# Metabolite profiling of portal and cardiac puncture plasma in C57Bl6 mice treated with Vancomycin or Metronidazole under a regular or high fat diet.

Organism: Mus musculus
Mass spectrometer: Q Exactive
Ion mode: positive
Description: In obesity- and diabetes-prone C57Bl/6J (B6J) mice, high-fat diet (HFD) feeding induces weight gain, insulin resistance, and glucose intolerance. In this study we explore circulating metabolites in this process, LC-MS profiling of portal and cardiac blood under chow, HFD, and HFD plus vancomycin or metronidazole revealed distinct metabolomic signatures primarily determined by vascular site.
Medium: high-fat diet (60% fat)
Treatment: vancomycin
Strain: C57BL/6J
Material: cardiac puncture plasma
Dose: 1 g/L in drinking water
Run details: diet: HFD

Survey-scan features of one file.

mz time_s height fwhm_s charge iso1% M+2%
101.070 492 2.4e6 4 1 3 -
148.073 492 2.1e6 4 1 6 -
70.065 492 9.7e5 1 - - -
171.075 492 9.7e5 4 - - -
168.005 492 6.8e5 5 - - -
170.055 492 6.1e5 5 - - -
359.088 492 5.6e5 6 - - -
527.140 492 4.8e5 5 1 17 -
219.096 492 4.0e5 3 - - -
154.097 492 2.1e5 2 - - -
640.657 492 1.7e5 2 - - -
239.147 492 2.3e5 26 - - -
171.148 493 9.9e5 17 - - -
131.046 493 4.1e5 3 - - -
153.034 493 3.2e5 5 - - -
129.065 493 2.2e5 1 - - -
188.033 493 1.9e5 4 - - -
102.127 493 2.9e6 1 - - -
203.138 493 1.3e6 3 1 11 -
132.053 493 5.6e5 3 - - -
186.028 493 3.6e5 4 - - -
85.047 493 2.0e5 2 - - -
132.101 494 1.0e6 5 1 5 -
114.066 494 2.2e5 5 - - -
161.091 494 2.1e5 3 - - -
231.132 494 1.8e5 2 - - -
269.693 494 2.1e5 1 - - -
506.204 494 2.0e5 2 - - -
222.015 495 1.7e5 4 - - -
220.018 495 4.3e5 6 - - -
248.168 495 1.8e5 4 - - -
138.052 495 5.1e5 3 - - -
240.100 495 4.6e5 4 - - -
160.034 495 3.8e5 3 - - -
172.058 496 8.7e5 4 2 22 -
180.571 496 2.0e5 3 - - -
382.117 496 5.7e5 2 1 23 -
217.128 496 3.3e5 2 1 8 -
518.315 496 9.6e5 10 2 52 -
276.178 496 3.7e5 3 1 15 -
186.057 497 1.8e6 3 1 9 4
398.090 497 8.6e5 3 1 20 11
449.128 497 3.3e5 3 1 19 -
90.976 497 2.2e5 11 - - -
385.289 497 2.1e5 3 1 21 -
174.148 497 2.8e5 4 - - -
191.101 498 2.0e5 2 - - -
243.182 499 1.1e6 4 1 13 36
148.113 499 2.0e5 4 - - -
207.205 500 1.9e6 2 1 10 -
100.075 500 2.3e5 14 - - -
365.114 502 1.4e6 4 1 19 3
199.156 503 2.6e5 3 - - -
170.032 503 1.6e6 1 - - -
81.017 503 3.0e5 43 - - -
357.294 504 6.1e5 3 1 22 -
100.111 504 2.2e5 5 - - -
173.077 504 1.9e5 4 - - -
540.327 504 1.3e6 6 2 53 -
133.073 504 8.8e5 1 - - -
385.289 504 5.2e5 3 1 24 -
90.054 504 1.3e6 1 - - -
240.179 504 2.0e5 4 - - -
163.964 505 2.0e5 14 - - -
102.127 505 2.9e6 5 - - -
276.142 505 8.5e5 3 1 14 -
188.977 505 3.0e5 12 - - -
541.330 505 2.8e5 5 - - -
288.142 505 1.9e5 3 - - -
152.021 506 3.9e5 8 - - -
143.958 506 7.1e5 13 - - -
375.713 506 6.1e5 5 2 35 -
145.954 506 3.8e5 12 - - -
202.074 506 2.2e5 4 - - -
134.083 506 3.7e5 4 - - -
155.055 506 2.7e5 6 - - -
163.122 506 8.8e5 5 1 10 -
432.169 506 4.8e5 2 1 12 -
307.108 506 4.7e5 4 - - -
275.026 506 2.8e5 4 - - -
72.055 506 2.6e5 2 - - -
255.982 506 2.2e5 2 - - -
603.181 506 1.9e5 2 - - -
115.050 506 1.8e5 2 - - -
547.264 507 1.2e6 5 1 24 -
176.040 507 7.1e5 5 - - -
301.099 507 4.2e5 4 - - -
286.123 507 3.3e5 4 - - -
205.081 507 3.1e5 5 - - -
581.201 507 2.4e5 2 - - -
612.796 507 2.2e5 4 2 106 -
341.045 507 1.8e5 1 - - -
678.330 507 9.4e5 4 1 25 -
172.058 507 3.1e5 4 - - -
87.078 507 2.6e5 3 - - -
496.337 507 2.3e5 12 - - -
186.980 507 1.8e6 15 - - -
114.066 507 1.1e6 6 - - -
140.995 507 8.9e5 14 - - -
234.000 507 7.6e5 4 - - -
